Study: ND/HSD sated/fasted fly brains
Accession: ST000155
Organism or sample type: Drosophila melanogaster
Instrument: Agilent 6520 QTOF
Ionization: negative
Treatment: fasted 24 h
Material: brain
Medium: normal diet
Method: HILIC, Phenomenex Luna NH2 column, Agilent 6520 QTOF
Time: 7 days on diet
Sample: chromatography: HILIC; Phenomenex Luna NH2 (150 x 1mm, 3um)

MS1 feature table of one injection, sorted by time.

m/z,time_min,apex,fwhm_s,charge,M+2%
434.970,28.74,9.3e2,90,-,-
372.864,28.74,9.0e2,19,-,-
551.818,28.74,8.0e2,51,-,-
194.937,28.75,1.6e3,16,-,-
313.905,28.75,7.6e2,22,-,-
194.939,28.77,1.5e3,16,-,-
312.978,28.77,6.9e2,19,-,-
413.874,28.80,1.4e3,8,-,-
439.873,28.85,1.6e3,12,-,-
442.875,28.87,1.3e3,7,-,-
196.907,28.87,1.1e3,10,-,-
291.087,28.87,9.1e2,7,-,-
212.912,28.87,8.3e2,9,-,-
138.936,28.87,8.0e2,33,-,-
193.051,28.87,7.4e2,6,-,-
174.057,28.87,6.8e2,7,-,-
211.920,28.87,6.8e2,9,-,-
640.782,28.87,6.6e2,41,-,-
330.980,28.87,6.5e2,14,-,-
358.881,28.89,9.2e2,45,-,-
724.486,28.90,1.1e3,43,-,-
247.049,28.92,7.9e2,9,-,-
439.878,28.94,1.6e3,10,-,-
177.042,28.95,1.1e3,7,-,-
554.817,28.95,7.9e2,63,-,-
596.805,28.95,7.2e2,7,-,-
638.783,28.97,1.6e3,44,1,-
272.884,28.97,7.5e2,12,-,-
711.477,28.97,6.8e2,36,-,-
270.880,28.99,2.0e3,12,-,-
173.076,28.99,1.1e3,56,-,-
657.791,28.99,9.5e2,87,-,-
810.468,28.99,6.5e2,21,-,-
258.032,28.99,6.4e2,8,-,-
379.905,29.00,1.0e3,22,-,-
340.891,29.00,7.3e2,8,-,-
199.171,29.00,6.9e2,71,-,-
198.953,29.00,6.7e2,23,-,-
171.138,29.02,1.2e3,68,-,-
612.785,29.02,1.0e3,89,-,-
337.063,29.02,7.1e2,7,-,-
332.906,29.02,6.6e2,24,-,-
192.903,29.04,2.0e3,35,-,-
214.913,29.04,1.8e3,55,-,-
208.071,29.04,1.8e3,11,-,-
416.873,29.04,1.2e3,85,1,-
120.039,29.04,1.0e3,23,-,-
233.041,29.04,8.7e2,8,-,-
417.078,29.04,8.7e2,6,-,-
276.928,29.04,8.3e2,23,-,-
434.093,29.04,7.1e2,11,-,-
581.814,29.04,7.1e2,37,-,-
192.070,29.04,7.0e2,21,-,-
122.034,29.04,6.9e2,10,-,-
477.840,29.05,1.8e3,78,-,-
208.069,29.05,1.5e3,138,-,-
399.864,29.05,1.4e3,140,-,-
196.905,29.05,1.0e3,22,-,-
596.817,29.05,1.0e3,26,-,-
313.908,29.05,7.0e2,43,-,-
194.938,29.07,1.9e3,23,-,-
247.047,29.07,9.0e2,13,-,-
137.936,29.07,8.7e2,60,-,-
195.032,29.07,8.4e2,15,-,-
595.781,29.07,7.9e2,11,-,-
176.931,29.07,7.9e2,38,-,-
291.085,29.07,6.7e2,10,-,-
270.881,29.09,2.0e3,40,-,-
115.077,29.09,1.1e3,43,-,-
287.913,29.09,8.5e2,35,-,-
544.847,29.09,7.1e2,59,-,-
501.838,29.10,1.2e3,57,-,-
358.877,29.10,1.1e3,15,-,-
193.053,29.10,9.0e2,11,-,-
168.964,29.10,7.6e2,23,-,-
318.887,29.12,2.0e3,40,1,-
413.861,29.12,1.5e3,11,-,-
285.098,29.12,1.3e3,59,-,-
439.875,29.14,1.6e3,41,-,-
150.935,29.14,1.3e3,40,-,-
354.855,29.14,8.8e2,78,-,-
658.789,29.14,8.5e2,37,-,-
192.903,29.15,1.7e3,160,-,-
330.915,29.15,1.4e3,86,-,-
287.909,29.15,8.8e2,25,-,-
152.932,29.15,8.7e2,18,-,-
358.880,29.17,9.1e2,25,-,-
174.058,29.17,7.9e2,14,-,-
211.927,29.17,6.7e2,18,-,-
193.056,29.20,8.5e2,18,-,-
291.093,29.20,7.1e2,6,-,-
374.855,29.25,9.4e2,53,-,-
681.793,29.25,9.0e2,50,-,-
353.856,29.25,7.0e2,17,-,-
435.084,29.30,1.7e3,61,-,-
171.140,29.30,1.1e3,4,-,-
177.041,29.30,1.1e3,46,-,-
537.806,29.30,8.5e2,89,-,-
233.041,29.30,8.0e2,8,-,-
227.202,29.34,7.0e2,14,-,-
141.016,29.35,7.7e2,17,-,-
434.969,29.37,7.7e2,6,-,-
171.136,29.39,9.0e2,11,-,-
417.079,29.39,6.5e2,11,-,-
176.927,29.40,6.6e2,19,-,-
209.067,29.42,8.8e2,20,-,-
706.994,29.42,8.2e2,35,-,-
120.041,29.42,7.4e2,5,-,-
283.262,29.45,1.4e3,12,-,-
596.819,29.45,1.0e3,11,-,-
168.962,29.45,7.9e2,18,-,-
400.858,29.47,6.5e2,35,-,-
233.046,29.49,8.4e2,9,-,-
711.476,29.52,7.0e2,36,2,-
59.014,29.54,8.8e2,55,-,-
312.980,29.54,7.3e2,16,-,-
596.801,29.55,7.1e2,9,-,-
260.917,29.57,7.3e2,9,-,-
199.171,29.60,7.3e2,71,-,-
196.904,29.62,7.6e2,20,-,-
293.177,29.62,6.7e2,30,-,-
457.832,29.64,1.9e3,108,-,-
638.783,29.64,1.4e3,60,-,-
314.903,29.64,1.2e3,37,-,-
194.903,29.64,8.8e2,22,-,-
434.971,29.64,8.5e2,52,-,-
168.963,29.64,7.1e2,5,-,-
208.072,29.65,1.2e3,9,-,-
260.920,29.65,8.9e2,10,-,-
810.461,29.65,7.2e2,36,-,-
198.956,29.65,6.7e2,14,-,-
596.815,29.67,9.4e2,9,-,-
374.851,29.67,7.1e2,16,-,-
195.034,29.67,6.9e2,24,-,-
174.058,29.67,6.6e2,54,-,-
155.061,29.67,6.5e2,139,-,-
152.932,29.69,9.0e2,19,-,-
417.072,29.69,8.9e2,14,-,-
658.786,29.69,8.1e2,16,-,-
120.038,29.70,1.0e3,41,-,-
318.889,29.72,1.8e3,21,-,-
194.938,29.72,1.5e3,55,-,-
379.907,29.72,7.2e2,14,-,-
502.833,29.72,7.1e2,21,-,-
478.834,29.74,7.6e2,18,-,-
313.910,29.74,6.6e2,12,-,-
455.834,29.75,1.3e3,112,-,-
640.780,29.75,7.3e2,50,-,-
171.138,29.77,1.3e3,53,-,-
294.890,29.77,1.1e3,8,-,-
442.872,29.77,8.5e2,35,-,-
285.098,29.79,1.6e3,24,-,-
354.855,29.79,7.2e2,49,-,-
413.824,29.82,9.3e2,9,-,-
314.901,29.82,9.2e2,15,-,-
490.795,29.82,7.8e2,9,-,-
270.934,29.82,7.3e2,18,-,-
152.930,29.82,6.5e2,11,-,-
637.784,29.84,7.4e2,36,-,-
259.921,29.85,1.3e3,66,-,-
192.901,29.85,1.2e3,10,-,-
214.913,29.85,1.1e3,24,-,-
622.823,29.85,8.2e2,58,-,-
371.868,29.85,8.1e2,57,-,-
234.924,29.87,1.5e3,8,-,-
330.914,29.89,7.9e2,8,-,-
560.807,29.90,8.0e2,40,-,-
760.761,29.90,7.2e2,17,-,-
1042.042,29.90,7.1e2,83,-,-
272.881,29.90,6.9e2,54,-,-
294.887,29.92,1.6e3,8,-,-
544.845,29.92,6.7e2,40,-,-
502.837,29.94,7.8e2,39,-,-
209.068,29.94,6.5e2,25,-,-
311.904,29.95,1.2e3,35,-,-
98.953,29.95,8.5e2,6,-,-
490.799,29.95,7.1e2,48,-,-
234.920,29.99,1.6e3,31,-,-
247.047,29.99,9.3e2,21,-,-
968.997,29.99,6.5e2,41,-,-
330.917,30.00,1.0e3,11,-,-
212.913,30.02,8.0e2,36,-,-
358.879,30.05,8.9e2,55,-,-
313.909,30.05,6.8e2,14,-,-
253.020,30.07,9.6e2,61,-,-
311.908,30.07,9.4e2,8,-,-
807.990,30.07,6.5e2,75,-,-
227.203,30.09,6.8e2,12,-,-
374.854,30.10,8.6e2,36,-,-
196.905,30.10,7.5e2,14,-,-
260.921,30.12,8.7e2,23,-,-
442.867,30.12,7.1e2,13,-,-
458.827,30.14,1.3e3,5,-,-
442.872,30.14,7.5e2,18,-,-
173.077,30.14,7.1e2,79,-,-
143.108,30.15,1.4e3,118,-,-
235.184,30.17,1.0e3,16,-,-
413.877,30.17,9.9e2,7,-,-
330.917,30.22,8.0e2,13,-,-
214.910,30.22,7.9e2,8,-,-
313.906,30.22,6.6e2,52,-,-
700.793,30.24,6.6e2,17,-,-
193.054,30.25,8.8e2,64,-,-
682.793,30.25,7.3e2,9,-,-
198.955,30.25,6.9e2,10,-,-
477.841,30.27,1.1e3,38,-,-
413.822,30.27,8.1e2,11,-,-
138.935,30.27,7.0e2,18,-,-
458.830,30.29,1.5e3,47,-,-
150.937,30.29,8.6e2,31,-,-
272.879,30.29,6.6e2,30,-,-
293.174,30.30,6.6e2,19,-,-
209.067,30.32,8.1e2,6,-,-
908.053,30.32,6.6e2,52,-,-
115.077,30.34,9.7e2,108,-,-
596.816,30.34,7.8e2,31,-,-
171.140,30.35,8.8e2,8,-,-
797.954,30.35,7.1e2,17,-,-
253.018,30.37,9.6e2,21,-,-
233.042,30.39,7.1e2,8,-,-
706.992,30.39,6.6e2,59,-,-
622.822,30.40,8.2e2,42,-,-
379.909,30.40,7.5e2,80,-,-
195.031,30.40,6.4e2,20,-,-
439.876,30.42,1.4e3,89,-,-
435.084,30.42,1.3e3,21,-,-
171.139,30.42,1.1e3,27,-,-
233.046,30.42,9.3e2,27,-,-
330.914,30.42,8.9e2,19,-,-
194.938,30.44,1.4e3,27,-,-
254.907,30.44,7.2e2,12,-,-
177.040,30.45,1.0e3,31,-,-
958.971,30.45,9.2e2,76,-,-
214.911,30.45,7.6e2,5,-,-
434.973,30.45,7.3e2,14,-,-
138.937,30.47,8.3e2,11,-,-
156.945,30.49,1.8e3,24,-,-
196.903,30.49,7.8e2,54,-,-
312.983,30.49,7.4e2,17,-,-
430.834,30.50,1.1e3,79,-,-
339.898,30.50,8.0e2,24,-,-
442.870,30.50,7.6e2,14,-,-
257.923,30.52,1.4e3,12,-,-
193.052,30.52,8.7e2,8,-,-
501.843,30.52,6.6e2,10,-,-
294.888,30.54,1.1e3,31,-,-
293.889,30.54,1.1e3,10,-,-
199.170,30.54,6.7e2,38,-,-
358.882,30.55,9.6e2,17,-,-
174.056,30.55,6.6e2,14,-,-
260.917,30.57,1.0e3,22,-,-
364.890,30.57,6.9e2,86,-,-
710.465,30.59,9.4e2,16,-,-
227.202,30.59,7.1e2,24,-,-
710.472,30.62,1.1e3,79,-,-
354.848,30.62,7.6e2,6,-,-
339.896,30.64,7.8e2,10,-,-
399.862,30.65,8.0e2,51,-,-
208.070,30.67,1.8e3,132,-,-
710.971,30.67,9.0e2,14,-,-
354.853,30.69,6.7e2,11,-,-
442.868,30.70,7.8e2,32,-,-
285.099,30.72,1.6e3,54,-,-
283.264,30.72,1.5e3,86,-,-
434.970,30.72,1.0e3,53,-,-
374.853,30.72,7.5e2,76,-,-
311.907,30.74,8.6e2,77,-,-
193.055,30.75,9.9e2,33,-,-
257.926,30.77,1.5e3,74,-,-
723.480,30.79,1.5e3,192,-,-
356.994,30.79,1.3e3,165,-,-
214.913,30.79,9.9e2,29,-,-
314.905,30.79,9.0e2,8,-,-
441.871,30.79,8.9e2,48,-,-
272.879,30.80,6.7e2,5,-,-
247.051,30.84,6.7e2,6,-,-
435.081,30.85,1.4e3,20,-,-
233.044,30.85,1.0e3,21,-,-
354.858,30.87,7.6e2,5,-,-
330.912,30.89,7.9e2,10,-,-
711.477,30.89,6.5e2,32,-,-
171.138,30.90,1.0e3,13,-,-
260.918,30.90,9.4e2,78,-,-
807.993,30.90,6.8e2,26,-,-
165.019,30.92,8.6e2,20,-,-
259.919,30.92,8.3e2,10,-,-
339.895,30.92,7.0e2,13,-,-
478.834,30.92,6.6e2,17,-,-
194.940,30.94,1.0e3,7,-,-
710.977,30.94,8.6e2,29,-,-
314.903,30.94,8.5e2,12,-,-
413.824,30.94,7.5e2,12,-,-
177.044,30.95,7.6e2,8,-,-
177.041,30.97,9.9e2,67,-,-
285.047,31.02,1.5e3,190,-,-
194.934,31.02,1.3e3,12,-,-
426.081,31.02,6.6e2,6,-,-
209.069,31.02,6.5e2,7,-,-
435.084,31.05,1.7e3,24,-,-
141.017,31.05,8.4e2,39,-,-
441.871,31.09,9.0e2,46,-,-
358.879,31.10,1.0e3,120,-,-
253.021,31.12,1.1e3,74,-,-
477.837,31.12,9.1e2,34,-,-
138.937,31.12,7.1e2,45,-,-
596.813,31.14,7.5e2,9,-,-
519.848,31.15,1.2e3,24,-,-
1042.042,31.15,6.4e2,50,-,-
724.486,31.19,8.6e2,15,-,-
294.890,31.20,1.1e3,48,-,-
199.170,31.20,8.4e2,14,-,-
560.805,31.20,7.1e2,27,-,-
442.870,31.20,6.5e2,27,-,-
490.800,31.20,6.5e2,18,-,-
152.931,31.22,6.9e2,29,-,-
867.003,31.24,6.7e2,5,-,-
354.849,31.24,6.6e2,10,-,-
312.985,31.25,7.0e2,17,-,-
193.053,31.27,1.0e3,8,-,-
235.183,31.27,7.6e2,27,-,-
287.911,31.30,8.5e2,8,-,-
214.913,31.32,9.4e2,34,-,-
330.916,31.32,7.9e2,28,-,-
710.971,31.34,1.0e3,40,-,-
137.936,31.35,7.0e2,70,-,-
477.839,31.39,9.5e2,63,-,-
314.905,31.39,7.9e2,10,-,-
339.894,31.39,6.8e2,34,-,-
209.070,31.42,6.4e2,26,-,-
413.823,31.44,7.0e2,8,-,-
193.054,31.45,1.1e3,12,-,-
259.921,31.45,1.1e3,27,-,-
276.932,31.47,7.1e2,9,-,-
196.900,31.47,6.6e2,4,-,-
691.975,31.49,1.3e3,186,-,-
156.946,31.50,2.0e3,54,-,-
294.891,31.50,1.0e3,5,-,-
439.877,31.50,8.6e2,8,-,-
129.092,31.52,7.0e2,86,-,-
330.914,31.54,8.8e2,20,-,-
314.895,31.54,6.9e2,13,-,-
177.038,31.57,7.9e2,20,-,-
98.952,31.57,6.9e2,30,-,-
354.856,31.57,6.5e2,10,-,-
186.973,31.59,1.3e3,40,-,-
430.833,31.60,8.8e2,54,-,-
259.924,31.60,7.6e2,8,-,-
194.903,31.60,6.5e2,17,-,-
168.962,31.60,6.4e2,25,-,-
196.903,31.62,7.6e2,12,-,-
138.937,31.62,7.1e2,22,-,-
415.873,31.64,9.1e2,15,-,-
724.483,31.64,7.3e2,66,-,-
969.001,31.67,1.1e3,145,-,-
499.840,31.67,9.0e2,60,-,-
247.048,31.67,8.4e2,29,-,-
413.871,31.69,8.8e2,7,-,-
312.986,31.69,8.3e2,9,-,-
520.844,31.69,7.4e2,15,-,-
152.931,31.70,7.6e2,20,-,-
370.866,31.74,1.3e3,33,1,-
120.036,31.74,8.9e2,13,-,-
330.918,31.74,8.3e2,10,-,-
150.938,31.74,8.1e2,37,-,-
430.837,31.74,8.1e2,16,-,-
1042.032,31.74,7.8e2,12,-,-
339.898,31.75,6.6e2,54,-,-
442.870,31.77,6.8e2,18,-,-
434.970,31.79,7.1e2,13,-,-
173.076,31.82,6.9e2,33,-,-
192.903,31.84,1.3e3,39,-,-
413.873,31.84,9.9e2,4,-,-
209.068,31.84,8.3e2,72,-,-
194.936,31.85,1.1e3,8,-,-
275.105,31.85,6.4e2,23,-,-
150.935,31.87,1.0e3,22,-,-
439.874,31.89,1.0e3,70,-,-
235.179,31.90,8.4e2,14,-,-
1031.980,31.94,8.7e2,22,-,-
134.972,31.94,6.4e2,46,-,-
352.857,32.00,1.7e3,193,-,-
249.021,32.00,8.4e2,10,-,-
311.906,32.00,6.7e2,27,-,-
330.917,32.02,7.8e2,10,-,-
594.776,32.05,8.3e2,45,-,-
272.878,32.05,6.8e2,21,-,-
115.077,32.07,1.2e3,25,-,-
1042.043,32.07,6.9e2,16,-,-
253.018,32.10,1.1e3,14,-,-
212.912,32.10,7.6e2,37,-,-
176.929,32.10,6.8e2,13,-,-
247.046,32.17,9.2e2,8,-,-
356.846,32.17,6.6e2,46,-,-
193.054,32.19,1.2e3,48,-,-
314.898,32.19,7.5e2,17,-,-
138.938,32.20,7.4e2,34,-,-
380.905,32.24,1.1e3,44,-,-
330.914,32.24,7.1e2,5,-,-
710.973,32.25,9.2e2,23,-,-
141.016,32.25,7.6e2,41,-,-
